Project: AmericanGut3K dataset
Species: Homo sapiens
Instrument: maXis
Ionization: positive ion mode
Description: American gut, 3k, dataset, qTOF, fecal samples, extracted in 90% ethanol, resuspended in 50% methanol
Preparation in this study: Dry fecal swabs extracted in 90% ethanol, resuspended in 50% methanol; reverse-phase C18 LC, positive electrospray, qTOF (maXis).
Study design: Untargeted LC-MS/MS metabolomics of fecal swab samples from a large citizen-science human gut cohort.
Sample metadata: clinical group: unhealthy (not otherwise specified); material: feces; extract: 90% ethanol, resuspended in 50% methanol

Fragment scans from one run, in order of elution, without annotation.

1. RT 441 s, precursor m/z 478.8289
[284.2648,23];
[283.2611,100];
[255.2301,4];
[239.2368,6];
[177.1103,5];
[133.0831,10];
[89.0565,10]

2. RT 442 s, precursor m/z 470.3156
[470.3201,7];
[284.2664,19];
[283.2618,100];
[133.0844,5];
[89.0573,8]

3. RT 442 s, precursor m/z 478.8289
[284.2687,15];
[283.2625,100];
[283.2267,6];
[256.2323,6];
[255.2307,25];
[221.1356,6];
[177.1109,10];
[133.0832,23];
[89.0572,14]

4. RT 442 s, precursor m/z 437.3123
[284.2656,17];
[283.2614,100];
[239.2318,6];
[221.1360,5];
[177.1117,9];
[133.0829,19];
[109.0976,5];
[98.9825,4];
[89.0581,27]

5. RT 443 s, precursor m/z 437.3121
[435.2980,4];
[284.2645,27];
[283.2616,100];
[265.1622,5];
[239.2332,10];
[177.1079,15];
[133.0839,25];
[98.9822,15];
[89.0574,38];
[87.0406,6];
[85.0997,5]

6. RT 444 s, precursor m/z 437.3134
[284.2643,15];
[283.2619,100];
[265.1690,7];
[239.2384,11];
[177.1088,12];
[134.0850,4];
[133.0835,18];
[98.9827,15];
[89.0575,25]

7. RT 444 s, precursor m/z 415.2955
[415.3012,12];
[413.3482,5];
[413.2592,5];
[412.7628,7];
[285.2667,4];
[284.2651,26];
[283.2627,100];
[239.2353,7];
[235.2370,6];
[177.1117,24];
[151.1445,7];
[150.0543,11];
[133.0827,33];
[109.0953,6];
[97.1036,8];
[89.0575,24];
[85.0253,5];
[81.0665,6]

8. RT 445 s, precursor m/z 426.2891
[424.4902,19];
[410.3037,22];
[387.2949,15];
[367.2881,18];
[333.1967,18];
[284.2716,35];
[283.2624,100];
[240.2204,13];
[239.2398,20];
[231.1390,13];
[215.1406,13];
[165.0882,74];
[160.1219,13];
[138.1360,14];
[121.0979,13];
[121.0267,15];
[97.0976,26];
[95.0800,31]

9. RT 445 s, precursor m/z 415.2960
[413.3339,5];
[412.7625,12];
[285.2666,10];
[284.2651,19];
[283.2608,100];
[178.1178,9];
[177.1148,8];
[166.0843,5];
[150.0593,6];
[137.1272,7];
[133.0821,35];
[130.0264,6];
[119.0839,11];
[104.0500,8];
[102.0661,8];
[89.0575,29];
[87.0411,6];
[85.0984,14]

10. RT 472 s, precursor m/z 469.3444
[469.3501,100];
[467.3501,5];
[467.0576,5];
[466.5434,7];
[466.4915,4];
[466.3678,6];
[421.3517,7];
[407.3468,4];
[311.2948,6];
[306.1642,4];
[289.1511,5];
[268.1405,4];
[267.1404,4];
[227.1994,13];
[165.0914,5];
[95.0824,6];
[89.0572,4];
[81.0617,4]

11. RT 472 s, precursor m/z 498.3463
[498.3499,16];
[495.8253,6];
[312.2958,19];
[311.2933,100];
[177.1091,16];
[134.0861,6];
[133.0830,17];
[89.0569,26];
[87.0409,9]

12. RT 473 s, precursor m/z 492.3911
[312.2956,18];
[311.2933,100];
[297.2780,13];
[227.2001,6];
[199.1686,4];
[177.1101,7];
[171.1371,10];
[133.0829,11];
[89.0571,17]

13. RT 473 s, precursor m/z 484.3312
[429.2611,4];
[377.2132,5];
[351.6669,4];
[313.2987,7];
[312.2983,32];
[311.2938,100];
[311.2468,6];
[267.2664,10];
[227.2072,5];
[227.1626,5];
[177.1104,8];
[155.0992,7];
[137.1286,4];
[95.0852,6];
[89.0576,12]

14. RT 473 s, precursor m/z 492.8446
[312.2966,22];
[311.2928,100];
[297.2802,6];
[177.1102,11];
[133.0842,15];
[89.0575,19]

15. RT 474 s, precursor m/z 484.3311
[312.2968,32];
[311.2926,100];
[267.2633,6];
[177.1098,10];
[133.0853,5];
[89.0570,5];
[85.0992,5];
[81.0677,6]

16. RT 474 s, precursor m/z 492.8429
[312.2968,15];
[311.2928,100];
[267.2684,4];
[177.1113,6];
[133.0840,16];
[89.0564,17]

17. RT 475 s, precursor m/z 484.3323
[312.2958,24];
[311.2927,100];
[267.2687,9];
[188.1039,5];
[166.0871,9];
[133.0850,6];
[89.0574,10]

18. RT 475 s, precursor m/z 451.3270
[312.3004,31];
[311.2917,100];
[267.2640,7];
[265.1624,5];
[227.1932,6];
[177.1113,12];
[171.1343,5];
[133.0825,23];
[131.0656,6];
[109.0992,5];
[102.0650,5];
[97.0973,5];
[89.0580,26]

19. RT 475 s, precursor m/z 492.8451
[312.2969,18];
[311.2935,100];
[267.2588,4];
[177.1092,7];
[133.0834,11];
[89.0571,15]

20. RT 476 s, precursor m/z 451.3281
[312.2955,24];
[311.2930,100];
[267.2634,5];
[221.1360,7];
[183.1756,5];
[177.1099,14];
[171.1340,8];
[133.0827,20];
[95.0833,5];
[89.0579,36]

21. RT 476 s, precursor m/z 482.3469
[480.2964,6];
[463.3924,4];
[312.2976,29];
[311.2941,100];
[267.2667,8];
[239.1505,7];
[133.0831,12];
[89.0589,7];
[81.0664,5]

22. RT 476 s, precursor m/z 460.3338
[458.2912,8];
[375.3004,6];
[312.2939,10];
[311.2927,100];
[284.1727,5];
[283.2624,7];
[267.2644,17];
[266.2457,5];
[240.2678,6];
[227.1826,5];
[197.1015,7];
[195.1237,8];
[172.0074,5];
[171.1323,6];
[155.0993,7];
[133.0791,9];
[110.1025,7];
[89.0597,12]

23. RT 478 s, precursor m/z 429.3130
[426.3480,7];
[312.2918,11];
[311.2933,100];
[311.2513,6];
[268.2625,6];
[267.8600,5];
[267.2744,7];
[227.1990,5];
[178.1096,6];
[177.1124,14];
[171.1749,5];
[159.1033,5];
[146.0906,4];
[133.0839,21];
[97.0981,6];
[95.0830,7];
[89.0571,45];
[87.0408,5]

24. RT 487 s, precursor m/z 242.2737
[226.1758,100];
[113.1321,88];
[99.1155,64]

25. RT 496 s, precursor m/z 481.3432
[481.3493,100];
[479.3571,8];
[478.3227,7];
[474.3065,6];
[461.4015,8];
[423.1636,6];
[359.2158,7];
[333.1766,6];
[311.2932,16];
[227.1958,8];
[213.1231,7];
[203.1235,7];
[188.0995,8];
[125.1229,7];
[125.0004,7];
[119.0824,8];
[99.1168,7];
[95.0828,6]

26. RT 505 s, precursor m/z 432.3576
[432.3600,99];
[414.3481,9];
[394.3663,8];
[311.2964,8];
[198.9931,7];
[192.1058,20];
[191.1054,100];
[190.0655,8];
[189.0895,17];
[173.0955,9];
[164.0817,61];
[163.1110,8];
[160.0861,11];
[152.0812,14];
[151.0738,23];
[109.0996,32];
[98.9816,52];
[83.0810,8]

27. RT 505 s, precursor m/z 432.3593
[432.3564,80];
[430.2829,9];
[415.3580,6];
[414.3517,9];
[311.2938,7];
[231.1339,7];
[192.1084,14];
[191.1044,100];
[189.0899,19];
[177.0901,6];
[164.0809,30];
[152.0789,13];
[151.0734,15];
[135.0768,7];
[127.1110,8];
[111.1122,7];
[109.0978,7];
[98.9811,47]

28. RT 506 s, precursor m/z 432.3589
[432.3599,55];
[430.3726,6];
[429.3759,7];
[414.3659,7];
[387.3215,6];
[325.3023,8];
[236.1519,6];
[203.1096,9];
[192.1129,7];
[191.1051,100];
[190.1007,8];
[190.0454,5];
[189.0898,37];
[164.0808,30];
[155.0064,9];
[152.0812,14];
[136.0883,5];
[98.9826,51]

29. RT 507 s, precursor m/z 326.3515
[285.2956,36];
[284.2924,100];
[284.2519,4];
[266.2857,4]

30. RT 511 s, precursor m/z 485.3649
[485.3647,100];
[483.3557,12];
[482.5146,7];
[475.2830,9];
[468.3554,7];
[421.2084,7];
[413.2946,7];
[352.2992,7];
[326.2868,20];
[313.2729,19];
[311.2935,25];
[309.2612,7];
[292.2984,6];
[288.1212,10];
[214.1535,9];
[166.1278,10];
[98.9861,10];
[86.0896,9]

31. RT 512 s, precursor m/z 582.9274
[581.3712,20];
[580.4819,41];
[579.9375,13];
[563.5351,13];
[562.5211,18];
[436.1271,13];
[330.7370,10];
[312.2968,44];
[311.2924,100];
[297.1873,13];
[283.2657,12];
[265.2698,18];
[264.2701,28];
[252.2743,10];
[227.2005,38];
[214.1732,11];
[103.0713,14];
[101.0865,10]

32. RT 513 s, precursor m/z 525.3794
[525.3785,100];
[523.4099,6];
[522.6328,11];
[522.5732,9];
[522.4384,7];
[345.3514,14];
[309.1644,6];
[302.1985,6];
[287.0262,7];
[250.2621,16];
[227.1979,6];
[199.1667,8];
[192.9424,7];
[155.1748,7];
[125.1283,9];
[109.0964,6];
[97.1033,6];
[86.0920,7]

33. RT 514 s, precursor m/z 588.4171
[586.4407,31];
[586.2832,5];
[585.9082,7];
[585.5322,5];
[585.4356,100];
[525.4374,4];
[471.3466,5];
[443.4045,4];
[311.2899,6];
[233.1740,5];
[229.1285,6];
[228.2041,25];
[227.1999,95];
[222.1453,5];
[125.0957,4];
[87.0422,7]

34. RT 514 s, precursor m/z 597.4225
[595.8828,5];
[595.4167,15];
[595.3711,11];
[339.3176,5];
[323.2158,5];
[309.2893,5];
[255.2306,7];
[239.2429,5];
[233.1826,9];
[228.2031,13];
[227.1997,100];
[189.1200,5];
[152.1159,4];
[117.0904,5];
[111.1183,5];
[103.0402,4];
[99.0780,4];
[87.0410,6]

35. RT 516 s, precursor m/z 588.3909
[588.3844,44];
[586.4076,6];
[585.9125,10];
[585.4366,20];
[583.8099,4];
[343.1705,4];
[228.2052,12];
[227.1982,100];
[199.1663,6];
[183.1754,8];
[177.1096,11];
[175.1315,5];
[133.0824,6];
[117.0910,4];
[89.0571,6];
[87.0405,5]

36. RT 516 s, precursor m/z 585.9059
[585.9085,11];
[583.4999,10];
[583.4172,15];
[582.9028,8];
[582.8588,8];
[439.3741,6];
[309.2703,10];
[255.2315,11];
[233.1670,5];
[228.2043,26];
[227.1977,100];
[222.0344,5];
[199.1658,9];
[183.1706,8];
[177.1115,8];
[175.1301,5];
[133.0848,9];
[89.0594,7]

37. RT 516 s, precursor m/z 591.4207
[591.4216,35];
[589.8847,5];
[589.3936,34];
[588.8841,46];
[588.3883,87];
[588.2474,7];
[571.4660,6];
[334.2507,6];
[311.2928,5];
[310.3130,12];
[255.2276,14];
[228.2025,28];
[227.1985,100];
[199.1645,12];
[177.1125,8];
[159.1140,5];
[133.0828,7];
[117.0895,8]

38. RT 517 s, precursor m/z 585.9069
[585.9088,22];
[583.4142,4];
[333.1904,5];
[309.2783,7];
[255.2196,4];
[229.1938,4];
[228.2033,18];
[227.1992,100];
[199.1642,7];
[175.1268,5];
[173.1562,5];
[115.1074,6]

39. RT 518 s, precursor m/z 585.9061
[585.9069,28];
[583.9335,8];
[583.4291,10];
[487.3070,6];
[334.1507,5];
[309.2776,5];
[255.2316,8];
[228.2023,17];
[227.1991,100];
[215.1152,4];
[199.1670,10];
[177.1100,6];
[172.1171,5];
[139.1040,5];
[117.0884,7];
[109.0986,6];
[95.0835,6];
[89.0573,8]

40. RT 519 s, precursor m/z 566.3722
[566.3732,100];
[564.5385,3];
[564.3918,9];
[563.9083,5];
[548.6110,2];
[310.3112,4];
[283.1766,2];
[282.2751,7];
[229.1987,3];
[228.2050,10];
[227.1982,57];
[216.1700,3];
[199.1681,5];
[184.1770,3];
[175.1317,2];
[117.0881,4];
[95.0825,3];
[87.0410,3]

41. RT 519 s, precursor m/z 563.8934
[563.8929,16];
[561.9141,6];
[561.3665,9];
[561.3181,29];
[464.3468,6];
[324.2228,5];
[323.2395,5];
[301.1878,5];
[283.2622,9];
[282.2773,16];
[265.1996,5];
[255.2318,12];
[228.2064,16];
[227.2001,100];
[227.1449,7];
[199.1667,7];
[177.1096,5];
[117.0927,8]

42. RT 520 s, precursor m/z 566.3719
[566.3723,100];
[564.3933,7];
[563.9010,7];
[526.2247,2];
[434.3996,2];
[311.2925,3];
[310.3085,7];
[309.3262,2];
[282.2783,4];
[281.2966,2];
[264.2644,2];
[255.2265,4];
[228.2043,8];
[227.1994,28];
[183.1731,2];
[171.1351,2];
[117.0515,2];
[95.0828,2]

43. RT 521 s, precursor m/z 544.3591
[544.3611,100];
[542.4144,5];
[542.3721,7];
[541.3947,8];
[293.2517,4];
[265.1591,4];
[255.2299,4];
[231.2045,4];
[228.2026,14];
[227.1987,42];
[216.1543,3];
[199.1619,7];
[186.1001,3];
[175.1306,3];
[165.1647,6];
[153.0917,5];
[133.0816,6];
[97.0628,4]

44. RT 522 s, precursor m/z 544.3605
[544.3606,100];
[541.4055,5];
[475.3066,3];
[410.3405,4];
[390.3084,4];
[312.2971,5];
[283.2726,4];
[256.1898,3];
[255.2185,7];
[228.2005,9];
[227.1989,30];
[227.1671,3];
[183.1753,3];
[171.1295,3];
[168.0721,3];
[131.0686,4];
[117.0914,5];
[89.0629,4]

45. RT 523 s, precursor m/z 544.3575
[544.3599,100];
[541.8428,4];
[541.5411,4];
[468.7165,4];
[463.0401,4];
[442.2839,4];
[390.2163,4];
[371.2308,4];
[363.8546,5];
[342.3131,4];
[339.3297,4];
[311.2513,4];
[229.1403,6];
[227.2000,25];
[224.2381,5];
[157.1033,7];
[117.0901,9];
[81.0296,10]

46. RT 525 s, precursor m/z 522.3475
[522.3419,100];
[520.5618,13];
[520.4099,8];
[505.3147,8];
[384.3662,7];
[359.2409,12];
[323.2515,7];
[284.2715,9];
[283.2616,17];
[255.2131,7];
[236.2261,9];
[227.1965,61];
[184.1766,7];
[183.1751,12];
[177.0830,12];
[117.0891,10];
[87.0404,16];
[81.0675,9]

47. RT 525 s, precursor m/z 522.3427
[522.3470,100];
[503.4553,8];
[503.4140,9];
[415.0268,11];
[283.2607,25];
[247.1345,13];
[233.1796,11];
[228.2075,9];
[227.1973,30];
[199.1698,19];
[172.1417,9];
[156.0141,13];
[155.0022,11];
[151.1491,13];
[133.0471,11];
[131.1050,8];
[98.9813,11];
[89.0584,12]

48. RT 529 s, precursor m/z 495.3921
[475.3841,4];
[457.3459,16];
[457.1991,6];
[448.3996,6];
[446.7607,8];
[436.3571,7];
[435.3572,33];
[435.2958,7];
[325.2918,5];
[268.2997,5];
[267.1676,26];
[251.0811,4];
[183.0593,7];
[134.0861,7];
[133.0820,5];
[116.9926,5];
[98.9825,100];
[89.0563,6]

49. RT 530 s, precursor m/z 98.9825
[99.0521,4];
[98.9821,100]

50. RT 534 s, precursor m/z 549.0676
[546.3596,14];
[457.5511,9];
[341.1547,10];
[313.2860,13];
[306.1864,10];
[301.2527,12];
[297.2571,16];
[272.1548,12];
[234.1816,11];
[233.1706,45];
[227.1996,18];
[176.1316,14];
[175.1319,100];
[146.1145,15];
[143.0831,9];
[137.1006,12];
[117.0893,57];
[89.0608,9]

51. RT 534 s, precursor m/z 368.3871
[368.3918,100];
[366.3701,6];
[349.2853,9];
[334.0974,7];
[309.2602,7];
[283.2404,7];
[172.1652,5];
[144.1283,6];
[142.1178,9];
[141.1286,9];
[138.0522,11];
[127.1103,8];
[121.1002,8];
[98.1058,12]

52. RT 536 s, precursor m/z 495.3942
[493.3729,8];
[493.2184,5];
[475.3659,6];
[457.3416,6];
[436.3640,5];
[436.2737,6];
[435.3614,37];
[390.1728,5];
[267.1711,15];
[261.1378,5];
[233.2276,5];
[231.1893,6];
[227.1990,6];
[215.0702,5];
[196.1617,5];
[155.0051,5];
[98.9816,100];
[85.1000,7]

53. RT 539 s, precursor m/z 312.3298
[312.3261,100];
[310.3144,14];
[293.1333,14];
[269.2971,6];
[225.0374,8];
[212.1034,8];
[137.0952,11];
[81.0671,10]

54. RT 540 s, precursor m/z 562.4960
[560.4780,10];
[559.8771,6];
[559.4731,25];
[328.3370,6];
[327.3342,18];
[311.3114,11];
[310.3102,68];
[309.3264,14];
[299.3013,19];
[283.2797,5];
[282.2775,100];
[281.2924,11];
[279.2281,6]

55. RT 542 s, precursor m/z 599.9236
[599.9257,44];
[597.4714,15];
[596.3799,14];
[583.4107,13];
[487.3817,16];
[387.3031,21];
[359.3760,15];
[256.2229,20];
[255.2279,97];
[227.1995,100];
[223.2057,24];
[221.1107,14];
[212.9954,13];
[133.0866,16];
[131.0684,17];
[89.0576,16];
[87.0400,24];
[81.0287,15]

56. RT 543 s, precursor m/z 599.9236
[599.9179,41];
[597.5075,21];
[597.4362,22];
[596.4476,12];
[439.6569,14];
[433.3173,17];
[410.3916,16];
[402.2362,14];
[337.2197,14];
[323.2100,24];
[256.2340,30];
[255.2298,49];
[228.1969,27];
[227.1992,100];
[133.0613,15];
[115.0827,14];
[113.0602,12];
[87.0417,24]

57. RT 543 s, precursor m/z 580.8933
[577.4910,32];
[561.4912,73];
[541.4690,36];
[341.3134,38];
[324.2851,38];
[310.3055,26];
[307.2592,29];
[291.2135,25];
[256.2324,57];
[255.2242,68];
[243.0786,29];
[227.2007,100];
[223.1597,25];
[215.1455,47];
[145.0988,30];
[135.1156,32];
[117.0862,31];
[111.1181,26]

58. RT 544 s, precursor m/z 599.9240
[599.9209,84];
[597.9471,28];
[597.4750,24];
[596.4808,17];
[539.6680,23];
[317.7995,16];
[256.2306,22];
[255.2317,100];
[233.1712,21];
[229.1400,17];
[227.2032,78];
[198.9946,16];
[133.1009,27];
[132.1021,21];
[115.0865,31];
[99.0796,15];
[89.8721,21];
[87.0412,32]

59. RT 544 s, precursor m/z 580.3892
[580.3875,100];
[577.4279,6];
[564.5323,7];
[562.4715,6];
[559.4821,7];
[310.3119,9];
[282.2790,18];
[281.2960,7];
[265.2720,6];
[256.2313,6];
[255.2282,29];
[227.1990,47];
[213.1469,10];
[133.0822,6];
[131.0852,7];
[118.0922,7];
[117.0880,11];
[81.0276,12]

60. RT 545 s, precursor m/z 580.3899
[580.3900,100];
[578.4750,6];
[578.4133,5];
[577.9108,6];
[577.4700,13];
[561.4803,5];
[559.4724,6];
[547.5933,5];
[299.2556,5];
[282.2758,9];
[273.1829,10];
[256.2311,12];
[255.2313,31];
[228.2036,9];
[227.1994,27];
[215.1442,9];
[117.0895,8];
[87.0424,4]

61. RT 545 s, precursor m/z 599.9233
[599.9151,88];
[596.4553,40];
[589.4156,29];
[548.4756,25];
[537.4594,33];
[317.2044,33];
[304.8744,25];
[283.2633,33];
[256.2330,54];
[255.2277,79];
[233.0005,27];
[227.2039,100];
[227.1585,34];
[207.1291,33];
[173.1546,30];
[145.0873,34];
[127.0691,36];
[117.0881,92]

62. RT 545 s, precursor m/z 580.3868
[580.3881,100];
[578.4854,6];
[578.4121,5];
[577.9012,7];
[559.4705,4];
[294.2517,3];
[291.2157,4];
[283.2585,5];
[282.3087,4];
[277.2156,4];
[258.2405,5];
[255.2267,16];
[233.1695,5];
[228.2017,4];
[227.1983,30];
[215.1464,7];
[175.1219,4];
[117.0883,7]

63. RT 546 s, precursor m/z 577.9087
[577.9058,50];
[576.3840,23];
[575.4991,28];
[575.3799,70];
[562.5051,21];
[559.4736,20];
[279.2333,22];
[277.2146,57];
[255.2317,89];
[233.1729,22];
[228.2006,24];
[227.1971,100];
[215.2701,22];
[215.1438,69];
[186.1210,35];
[175.1269,35];
[117.0882,98];
[107.0817,19]

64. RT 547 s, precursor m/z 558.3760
[558.3712,100];
[556.4251,13];
[556.3962,15];
[556.3613,29];
[542.4927,51];
[538.5115,13];
[279.2285,15];
[266.2580,14];
[264.2670,35];
[255.2303,56];
[227.2020,29];
[199.1580,12];
[137.1294,14];
[124.0877,85];
[117.0907,22];
[109.0962,16];
[95.0833,16];
[83.0821,27]

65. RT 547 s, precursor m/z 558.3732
[558.3760,100];
[556.3590,6];
[555.4289,7];
[542.4998,7];
[539.2644,7];
[519.4703,5];
[265.2696,5];
[264.2635,20];
[261.1735,6];
[255.2295,29];
[227.1984,27];
[213.1961,5];
[183.1702,7];
[177.1601,5];
[124.0832,14];
[111.0500,6];
[109.0981,7];
[87.0421,17]

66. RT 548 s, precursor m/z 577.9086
[575.5072,48];
[575.4146,40];
[331.2112,38];
[318.2962,42];
[311.2875,28];
[300.2945,26];
[291.2257,28];
[282.2768,65];
[255.2340,31];
[233.1719,32];
[227.2002,77];
[215.1422,30];
[176.1528,28];
[175.1282,100];
[133.1004,31];
[117.0893,94];
[90.9467,26];
[81.0290,39]

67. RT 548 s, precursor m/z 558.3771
[558.3743,100];
[556.4169,9];
[555.8932,9];
[555.4550,7];
[543.4953,7];
[542.4963,6];
[524.4846,4];
[514.3753,4];
[504.3048,5];
[503.3170,4];
[268.7823,6];
[264.2653,9];
[255.3021,6];
[255.2296,29];
[227.2005,13];
[133.1068,5];
[124.0827,7];
[95.0836,7]

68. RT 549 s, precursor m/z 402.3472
[402.3475,100];
[400.2913,5];
[399.3696,3];
[384.3458,3];
[276.2042,3];
[263.2320,3];
[240.2697,3];
[191.1040,8];
[178.0933,3];
[177.0910,28];
[163.0726,2];
[161.1380,2];
[150.0872,5];
[150.0654,8];
[138.0650,16];
[137.0582,15];
[135.0782,3];
[117.0367,3]

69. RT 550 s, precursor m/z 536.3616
[536.3589,27];
[533.4240,9];
[533.3749,17];
[517.4588,9];
[367.3613,9];
[284.2802,9];
[283.2807,12];
[282.2782,100];
[281.2938,21];
[262.2519,16];
[255.2396,12];
[253.0424,9];
[242.9123,13];
[227.1979,18];
[133.0995,15];
[120.0853,10];
[100.0738,18];
[98.9819,13]

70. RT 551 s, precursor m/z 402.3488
[402.3469,100];
[400.3743,2];
[400.2982,3];
[314.2969,2];
[261.1748,2];
[206.1242,2];
[192.0966,2];
[191.1015,3];
[177.0880,9];
[176.0782,2];
[163.0704,4];
[151.0661,2];
[150.0647,2];
[147.0427,2];
[146.1080,2];
[138.0639,10];
[137.0585,21];
[121.0630,4]

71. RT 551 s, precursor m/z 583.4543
[583.4590,55];
[581.4380,100];
[580.8793,4];
[580.5580,4];
[580.5352,4];
[580.3801,8];
[282.2751,7];
[280.2624,5];
[175.1247,4]

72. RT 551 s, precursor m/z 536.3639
[536.3687,29];
[534.4816,19];
[533.3646,15];
[528.0298,11];
[504.4830,10];
[365.2238,10];
[299.3044,17];
[283.2723,15];
[282.2781,100];
[266.9477,11];
[256.2729,14];
[255.2561,22];
[255.2271,17];
[227.1953,14];
[198.9097,17];
[198.8823,15];
[183.9039,11];
[96.0762,11]

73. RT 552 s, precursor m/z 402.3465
[402.3486,100];
[400.3464,13];
[324.1042,5];
[307.8188,8];
[247.1657,5];
[193.1401,6];
[191.1054,6];
[177.0919,30];
[165.1619,5];
[163.0775,10];
[151.0746,7];
[149.0970,5];
[147.0463,8];
[138.0637,20];
[137.0579,49];
[136.0481,12];
[132.9443,6];
[121.0597,10]

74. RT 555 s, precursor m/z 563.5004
[561.4755,10];
[561.3281,32];
[560.3738,10];
[345.2453,7];
[327.3379,10];
[311.3126,25];
[310.3077,81];
[309.3255,16];
[307.2681,8];
[299.3021,14];
[284.2614,8];
[283.2878,10];
[282.2769,100];
[263.2414,14];
[229.2101,11];
[228.2016,14];
[227.1937,8];
[87.0412,9]
